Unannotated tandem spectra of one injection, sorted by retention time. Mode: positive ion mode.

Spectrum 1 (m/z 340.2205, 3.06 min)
strong (>30%): 340.220
medium (5-30%): 253.188 310.209
weak (<5%): 138.884 185.951 290.086

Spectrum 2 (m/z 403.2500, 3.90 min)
strong (>30%): 331.208 367.227 385.237
medium (5-30%): 63.912 75.039 118.049 157.100 192.812 231.915 331.175

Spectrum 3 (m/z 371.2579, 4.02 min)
strong (>30%): 353.247 371.260
medium (5-30%): 81.070 93.070 105.070 107.085 119.085 133.101 145.101 147.117 157.101 159.117 173.132 199.148 211.146 253.197 273.705 315.107 335.236 336.240 354.250

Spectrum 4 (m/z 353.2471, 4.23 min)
strong (>30%): 353.249
medium (5-30%): 95.086 107.085 131.086 143.085 157.101 159.117 197.131 211.148 252.184 335.235
weak (<5%): 51.055 53.017 64.018 136.150 155.086 235.146 243.140

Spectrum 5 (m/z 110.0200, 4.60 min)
strong (>30%): 87.004
medium (5-30%): 67.054 77.999 96.009

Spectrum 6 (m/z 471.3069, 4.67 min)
strong (>30%): 431.276 471.308
weak (<5%): 51.451 51.682 60.392 70.486 109.714 145.599 260.527 337.177

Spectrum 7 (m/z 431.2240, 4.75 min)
strong (>30%): 431.225
weak (<5%): 69.356 95.387 145.148 202.392

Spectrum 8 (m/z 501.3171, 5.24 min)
strong (>30%): 107.049
medium (5-30%): 195.028 271.060 297.102 313.069 395.111 407.113 410.097 433.912
weak (<5%): 68.048 164.981 198.763

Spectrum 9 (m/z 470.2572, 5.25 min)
strong (>30%): 447.239
medium (5-30%): 429.233 430.242 448.242
weak (<5%): 50.934 56.064 80.948 226.035 246.875

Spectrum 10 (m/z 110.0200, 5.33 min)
strong (>30%): 87.004
medium (5-30%): 67.054 77.999 96.009
weak (<5%): 72.937 81.070

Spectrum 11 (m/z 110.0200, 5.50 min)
strong (>30%): 87.004
medium (5-30%): 67.054 77.999 96.009
weak (<5%): 72.937 88.004

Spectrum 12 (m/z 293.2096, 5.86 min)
strong (>30%): 293.209
medium (5-30%): 68.027 112.150 140.005 151.111 246.092

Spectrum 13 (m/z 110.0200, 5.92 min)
strong (>30%): 87.004
medium (5-30%): 77.999 96.009
weak (<5%): 67.054 72.937

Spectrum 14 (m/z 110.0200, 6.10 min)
strong (>30%): 87.004
medium (5-30%): 77.999 96.009
weak (<5%): 67.054 72.937

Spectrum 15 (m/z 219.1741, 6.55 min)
strong (>30%): 219.172
medium (5-30%): 57.070
weak (<5%): 82.944 145.815 148.112

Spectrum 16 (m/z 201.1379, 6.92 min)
strong (>30%): 201.138
weak (<5%): 127.037

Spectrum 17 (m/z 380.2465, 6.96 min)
strong (>30%): 321.210 339.220 357.231
weak (<5%): 55.072 327.907 340.224

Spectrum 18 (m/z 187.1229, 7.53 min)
strong (>30%): 187.122
medium (5-30%): 88.021 122.965
weak (<5%): 63.048

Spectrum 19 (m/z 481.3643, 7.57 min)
strong (>30%): 481.365
medium (5-30%): 191.104 329.245
weak (<5%): 66.078 125.920 154.194 158.829 161.913 294.923 313.250 397.309 439.201 459.506 460.176

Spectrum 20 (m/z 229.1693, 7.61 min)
strong (>30%): 229.170
medium (5-30%): 218.758

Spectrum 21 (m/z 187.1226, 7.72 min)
strong (>30%): 187.122
medium (5-30%): 88.022 122.964
weak (<5%): 97.111

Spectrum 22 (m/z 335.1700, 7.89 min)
strong (>30%): 333.151 335.166
weak (<5%): 54.079 55.935 122.037 154.959 331.816

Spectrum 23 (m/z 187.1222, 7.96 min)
strong (>30%): 187.123
medium (5-30%): 88.021 122.964
weak (<5%): 83.085 85.018 139.113 178.107

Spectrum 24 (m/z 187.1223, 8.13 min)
strong (>30%): 187.122
medium (5-30%): 88.021 122.964
weak (<5%): 65.077 83.085 145.980 155.203

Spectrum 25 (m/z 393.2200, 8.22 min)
strong (>30%): 309.150 329.177
medium (5-30%): 250.146 307.134 311.166 325.086 327.161 330.179 342.335 347.188
weak (<5%): 65.035 79.069 106.925 123.005 136.908 140.108 310.170

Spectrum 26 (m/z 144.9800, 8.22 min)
strong (>30%): 121.966
medium (5-30%): 62.929 103.955
weak (<5%): 120.965 144.982

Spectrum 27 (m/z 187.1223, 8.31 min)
strong (>30%): 187.123
medium (5-30%): 88.022 122.964
weak (<5%): 71.055 83.085 125.161 153.984

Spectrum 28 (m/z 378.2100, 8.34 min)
strong (>30%): 335.166 337.181 355.193
medium (5-30%): 333.149 338.187 356.195
weak (<5%): 72.937 124.870 353.176

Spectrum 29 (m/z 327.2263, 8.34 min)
strong (>30%): 327.225
medium (5-30%): 161.023 285.298

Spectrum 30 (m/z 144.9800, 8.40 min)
strong (>30%): 121.966
medium (5-30%): 62.929 103.955
weak (<5%): 144.982

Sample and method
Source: Rattus norvegicus
Acquired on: Q Exactive
Sample: method: C18 reverse phase, positive mode, Q Exactive; extract: 50% MeOH; setting: site NY; material: cecum
Study: CMI - SEED - Cecum Metabolomics
Keywords: rat, cecum, SEED, CMI
Repository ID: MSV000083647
